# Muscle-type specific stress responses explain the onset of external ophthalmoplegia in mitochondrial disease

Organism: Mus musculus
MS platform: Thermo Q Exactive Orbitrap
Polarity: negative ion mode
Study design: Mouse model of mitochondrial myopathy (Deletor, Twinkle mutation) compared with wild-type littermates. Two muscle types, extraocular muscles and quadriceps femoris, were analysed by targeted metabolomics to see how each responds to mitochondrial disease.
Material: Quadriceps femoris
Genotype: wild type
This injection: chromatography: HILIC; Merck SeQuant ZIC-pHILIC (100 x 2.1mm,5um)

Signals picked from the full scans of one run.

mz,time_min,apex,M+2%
61.006,3.76,7.5e6,-
56.996,3.76,3.1e6,-
217.120,3.76,3.9e5,-
60.980,3.78,7.3e6,-
137.036,3.78,6.6e5,-
138.056,3.78,5.6e5,-
85.030,3.78,4.8e5,-
61.006,3.80,8.0e6,-
114.069,3.80,5.9e5,-
192.034,3.82,8.5e5,-
356.904,3.82,7.0e5,-
378.886,3.82,5.5e5,-
56.996,3.84,4.4e6,-
100.002,3.84,4.9e5,-
268.924,3.86,3.0e5,-
143.108,3.86,2.7e5,-
60.981,3.88,8.6e6,-
122.968,3.88,4.9e6,-
612.799,3.88,4.0e5,-
484.850,3.88,3.6e5,-
129.020,3.89,6.7e5,-
103.041,3.91,2.8e6,-
115.040,3.93,1.2e6,-
162.023,3.93,9.8e5,-
367.882,3.93,3.9e5,-
172.098,3.93,2.8e5,-
56.996,3.95,4.7e6,-
60.007,3.97,4.7e5,-
62.013,3.97,4.2e5,-
143.108,3.97,3.2e5,-
59.014,3.99,2.9e6,-
102.057,3.99,2.3e5,-
400.869,4.01,2.0e6,-
334.897,4.03,1.7e6,-
140.978,4.03,1.1e6,-
204.067,4.03,7.5e5,-
59.025,4.05,2.2e5,-
60.942,4.09,8.5e5,-
60.930,4.09,2.9e5,-
227.068,4.11,4.1e5,-
87.045,4.11,2.7e5,-
60.021,4.13,4.9e5,-
56.996,4.17,4.9e6,-
124.002,4.19,1.1e6,-
399.100,4.19,7.4e5,-
129.019,4.19,3.1e5,-
309.113,4.19,3.0e5,-
135.971,4.19,2.3e5,-
59.014,4.21,2.7e6,-
189.943,4.21,2.8e5,-
154.999,4.23,2.8e5,-
212.003,4.25,1.4e6,-
122.968,4.27,4.4e6,-
178.041,4.28,5.4e5,-
208.029,4.28,3.1e5,-
163.061,4.28,2.2e5,-
87.009,4.30,6.0e6,-
262.067,4.30,7.4e5,-
116.072,4.30,3.5e5,-
440.887,4.30,3.2e5,-
240.086,4.32,1.7e6,-
61.006,4.34,7.8e6,-
60.988,4.34,2.1e6,-
367.882,4.36,3.6e5,-
61.006,4.38,8.4e6,-
60.981,4.38,6.9e6,-
250.940,4.38,4.4e5,-
132.013,4.38,3.8e5,-
115.040,4.38,2.5e5,-
57.976,4.40,8.6e5,-
88.041,4.40,6.3e5,-
111.020,4.42,1.0e6,-
73.030,4.42,5.1e5,-
122.968,4.44,4.3e6,-
129.019,4.44,4.7e5,-
96.989,4.48,2.4e5,-
60.980,4.50,8.4e6,-
130.051,4.52,5.7e5,-
506.832,4.56,3.0e5,-
484.850,4.58,2.8e5,-
59.014,4.60,2.9e6,-
110.976,4.60,1.2e6,-
266.089,4.62,5.7e5,-
116.072,4.62,2.9e5,-
103.015,4.62,2.7e5,-
56.996,4.64,4.2e6,-
134.047,4.64,2.4e6,-
80.965,4.64,5.1e5,-
115.077,4.64,2.0e5,-
129.019,4.66,8.7e5,-
61.006,4.71,7.8e6,-
440.887,4.71,3.6e5,-
188.935,4.71,2.9e5,-
59.014,4.73,2.7e6,-
60.981,4.75,5.0e6,-
129.019,4.75,6.9e5,-
117.020,4.77,3.5e5,-
115.040,4.77,2.7e5,-
166.018,4.83,1.1e6,-
60.980,4.87,8.5e6,-
103.041,4.87,4.6e6,-
189.943,4.87,3.9e5,-
134.047,4.89,7.4e5,-
56.996,4.91,4.1e6,-
116.072,4.91,2.4e5,-
104.044,4.97,3.3e5,-
237.125,4.99,3.3e5,-
347.886,4.99,3.1e5,-
61.006,5.04,8.1e6,-
60.980,5.08,8.4e6,-
112.052,5.12,8.4e6,-
56.996,5.14,3.9e6,-
103.041,5.14,3.2e6,-
289.141,5.14,1.1e6,-
160.062,5.14,9.2e5,-
196.029,5.14,8.9e5,-
143.108,5.14,3.6e5,-
60.997,5.16,1.6e6,-
75.009,5.16,3.2e5,-
91.040,5.18,3.3e5,-
60.981,5.24,7.0e6,-
61.006,5.24,6.2e6,-
250.940,5.24,3.1e5,-
56.996,5.26,3.8e6,-
61.006,5.28,7.8e6,-
89.047,5.28,4.1e6,-
168.067,5.30,4.0e5,-
61.006,5.39,6.8e6,-
181.051,5.39,4.1e6,-
186.046,5.45,4.8e6,-
248.054,5.45,6.4e5,-
204.064,5.45,5.9e5,-
147.045,5.45,4.4e5,-
237.125,5.45,3.7e5,-
60.981,5.47,6.1e6,-
92.032,5.47,3.4e5,-
221.012,5.49,5.8e5,-
89.002,5.51,6.1e6,-
204.913,5.51,3.9e5,-
357.090,5.51,3.0e5,-
111.020,5.53,5.4e6,-
164.068,5.55,8.5e5,-
89.047,5.57,7.5e6,-
61.006,5.57,6.8e6,-
371.009,5.57,5.8e5,-
111.020,5.59,6.5e6,-
162.960,5.59,2.2e6,-
191.020,5.59,7.3e5,-
199.038,5.59,6.3e5,-
306.058,5.59,5.4e5,-
89.002,5.61,8.2e6,-
243.062,5.61,4.3e6,-
265.044,5.61,2.2e6,-
327.044,5.61,7.0e5,-
87.045,5.61,6.1e5,-
187.046,5.63,8.0e5,-
136.070,5.63,6.4e5,-
89.048,5.65,7.4e6,-
305.037,5.65,1.4e6,-
225.098,5.65,1.3e6,-
333.094,5.65,7.5e5,-
349.027,5.65,4.7e5,-
157.048,5.65,4.2e5,-
189.058,5.67,1.0e6,-
89.015,5.69,6.2e5,-
400.868,5.70,5.2e5,-
61.005,5.72,6.1e6,-
71.014,5.72,2.5e6,-
92.044,5.72,7.0e5,-
101.025,5.74,5.2e5,-
61.006,5.76,5.7e6,-
227.202,5.76,4.9e5,-
58.006,5.76,4.7e5,-
130.087,5.76,3.8e5,-
60.980,5.78,5.8e6,-
204.913,5.78,5.8e5,-
89.092,5.78,5.3e5,-
187.048,5.78,4.1e5,-
60.980,5.82,5.7e6,-
61.005,5.86,5.5e6,-
72.993,5.86,6.5e5,-
187.048,5.86,5.1e5,-
89.004,5.88,1.5e6,-
87.009,5.90,2.5e6,-
201.038,5.92,1.2e6,-
129.017,5.94,2.0e6,-
173.007,5.94,8.3e5,-
179.056,5.96,4.2e6,-
188.045,5.96,1.4e6,-
187.049,5.96,5.9e5,-
302.970,5.96,3.9e5,-
262.977,5.98,1.0e6,-
153.555,6.00,1.2e6,-
61.006,6.02,6.8e6,-
103.041,6.02,3.6e6,-
161.057,6.02,6.1e5,-
73.030,6.02,5.2e5,-
337.016,6.03,9.2e5,-
273.157,6.03,7.7e5,-
240.996,6.03,5.1e5,-
243.124,6.03,3.2e5,-
197.006,6.05,3.7e6,-
293.052,6.05,3.0e6,-
134.023,6.05,7.6e5,-
315.034,6.07,1.9e6,-
119.035,6.07,1.7e6,-
219.014,6.07,1.1e6,-
146.966,6.07,1.1e6,-
136.028,6.07,8.9e5,-
129.056,6.07,5.5e5,-
60.021,6.07,3.7e5,-
63.992,6.07,3.6e5,-
59.014,6.09,7.1e6,-
193.072,6.09,9.5e5,-
172.987,6.09,6.4e5,-
116.036,6.09,5.6e5,-
59.025,6.15,3.9e6,-
103.015,6.17,5.8e6,-
121.030,6.17,1.4e6,-
256.236,6.17,7.3e5,-
147.030,6.19,3.3e5,-
64.001,6.19,2.2e5,-
152.002,6.23,1.3e6,-
147.066,6.23,1.1e6,-
60.980,6.25,8.5e6,-
59.997,6.25,4.0e5,-
135.971,6.25,3.3e5,-
188.939,6.27,1.9e6,-
162.960,6.27,1.1e6,-
145.984,6.27,4.0e5,-
272.921,6.27,3.6e5,-
122.976,6.27,2.4e5,-
228.932,6.29,8.4e5,-
126.905,6.31,9.5e5,-
237.124,6.31,4.4e5,-
170.080,6.33,2.4e5,-
130.040,6.33,2.3e5,-
117.020,6.33,1.8e5,-
140.978,6.34,4.7e5,-
60.980,6.36,6.8e6,-
60.991,6.36,3.9e6,-
379.071,6.36,8.8e5,-
190.010,6.36,6.3e5,-
244.906,6.36,3.6e5,-
359.085,6.38,4.0e5,-
212.018,6.38,3.3e5,-
255.982,6.38,2.5e5,-
150.017,6.40,1.4e6,-
217.083,6.40,5.9e5,-
116.072,6.40,2.5e5,-
357.089,6.42,7.1e6,-
189.088,6.42,5.2e5,-
116.960,6.42,4.7e5,-
59.025,6.44,7.9e6,-
217.119,6.44,3.8e5,-
148.039,6.44,3.3e5,-
103.041,6.46,3.3e6,-
401.053,6.46,3.4e5,-
178.041,6.48,4.1e6,-
115.040,6.48,2.8e5,-
358.093,6.50,9.6e5,-
551.206,6.50,4.0e5,-
85.030,6.50,3.9e5,-
220.119,6.50,3.5e5,-
59.985,6.52,8.0e5,-
142.996,6.52,3.7e5,-
155.010,6.52,3.6e5,-
182.049,6.52,3.2e5,-
342.567,6.52,3.2e5,-
183.028,6.52,2.6e5,-
59.014,6.54,4.4e6,-
202.109,6.54,1.3e6,-
202.033,6.54,3.0e5,-
264.109,6.56,1.8e6,-
348.092,6.56,1.6e6,-
158.119,6.56,1.3e6,-
204.088,6.56,8.5e5,-
308.073,6.56,3.8e5,-
160.098,6.58,1.3e6,-
286.091,6.58,4.1e5,-
99.007,6.58,2.6e5,-
201.113,6.60,6.3e5,-
169.098,6.60,3.2e5,-
163.061,6.62,1.2e6,-
307.084,6.62,6.4e5,-
349.095,6.62,2.9e5,-
100.053,6.62,2.8e5,-
100.986,6.63,5.9e6,-
195.045,6.67,4.9e5,-
61.006,6.71,8.6e6,-
61.006,6.73,8.1e6,-
143.046,6.75,8.1e5,-
100.041,6.75,3.2e5,-
144.030,6.77,2.9e5,-
289.140,6.77,2.4e5,-
206.950,6.79,3.0e5,-
116.960,6.85,1.3e6,-
61.006,6.87,8.5e6,-
146.046,6.87,3.2e6,-
191.020,6.87,2.0e6,-
122.976,6.87,2.5e5,-
129.019,6.89,1.1e6,-
204.913,6.89,1.0e6,-
60.007,6.89,5.0e5,-
60.022,6.89,3.8e5,-
198.905,6.89,2.7e5,-
119.035,6.91,1.3e6,-
200.942,6.91,2.4e5,-
114.056,6.91,2.4e5,-
91.668,6.91,1.8e5,-
178.072,6.94,1.5e6,-
116.072,6.94,1.2e6,-
220.887,6.94,3.5e5,-
124.991,6.96,4.9e6,-
148.044,6.96,1.8e6,-
87.045,6.96,2.0e5,-
87.009,7.00,6.0e5,-
124.991,7.02,5.6e6,-
148.044,7.04,6.8e6,-
162.077,7.04,3.8e5,-
289.056,7.06,2.8e6,-
136.035,7.06,1.0e6,-
329.048,7.06,7.9e5,-
126.987,7.06,4.4e5,-
351.056,7.08,2.2e6,-
189.041,7.10,6.8e5,-
367.030,7.10,6.3e5,-
349.019,7.10,3.0e5,-
357.106,7.10,2.8e5,-
148.044,7.12,8.4e6,-
60.980,7.12,7.9e6,-
535.154,7.12,5.5e6,-
557.137,7.12,1.7e6,-
60.998,7.12,1.2e6,-
573.111,7.12,9.0e5,-
268.070,7.12,8.9e5,-
150.040,7.12,5.5e5,-
306.033,7.12,4.8e5,-
227.202,7.12,4.5e5,-
59.014,7.14,2.9e6,-
803.238,7.14,5.7e5,-
389.012,7.14,5.2e5,-
129.019,7.16,1.1e6,-
163.061,7.16,1.1e6,-
157.013,7.16,5.4e5,-
307.066,7.16,4.3e5,-
136.028,7.16,3.7e5,-
595.092,7.16,3.5e5,-
61.006,7.18,7.9e6,-
202.109,7.18,4.7e5,-
352.060,7.18,3.6e5,-
143.108,7.18,2.9e5,-
89.028,7.20,3.9e5,-
60.980,7.22,8.6e6,-
61.005,7.22,4.6e6,-
305.030,7.22,2.4e6,-
404.986,7.22,3.5e5,-
59.014,7.23,2.7e6,-
345.022,7.23,7.0e5,-
56.996,7.27,1.3e6,-
75.009,7.31,1.8e6,-
185.022,7.31,4.0e5,-
60.942,7.37,8.9e5,-
138.942,7.39,9.6e5,-
166.054,7.39,9.4e5,-
149.046,7.39,6.1e5,-
61.006,7.41,8.3e6,-
139.976,7.41,3.6e6,-
80.012,7.41,1.1e6,-
91.040,7.41,9.2e5,-
155.046,7.41,5.2e5,-
137.036,7.41,3.1e5,-
182.931,7.43,1.6e6,-
281.031,7.43,2.8e5,-
225.065,7.45,7.1e5,-
200.942,7.45,5.0e5,-
89.028,7.45,3.8e5,-
96.970,7.45,3.6e5,-
204.913,7.47,1.1e6,-
89.002,7.47,3.6e5,-
203.083,7.49,7.1e6,-
60.998,7.51,1.8e6,-
60.022,7.51,4.4e5,-
61.006,7.53,8.4e6,-
241.039,7.53,1.5e6,-
60.981,7.55,2.6e6,-
236.994,7.55,4.2e5,-
199.038,7.58,6.9e6,-
61.006,7.58,6.7e6,-
136.040,7.58,4.4e5,-
161.958,7.58,3.7e5,-
116.960,7.62,5.1e6,-
222.098,7.62,1.6e6,-
129.020,7.62,7.0e5,-
138.942,7.64,1.2e6,-
56.996,7.66,1.1e6,-
274.081,7.66,2.8e5,-
282.888,7.68,4.6e5,-
222.885,7.70,4.1e5,-
163.061,7.72,3.9e6,-
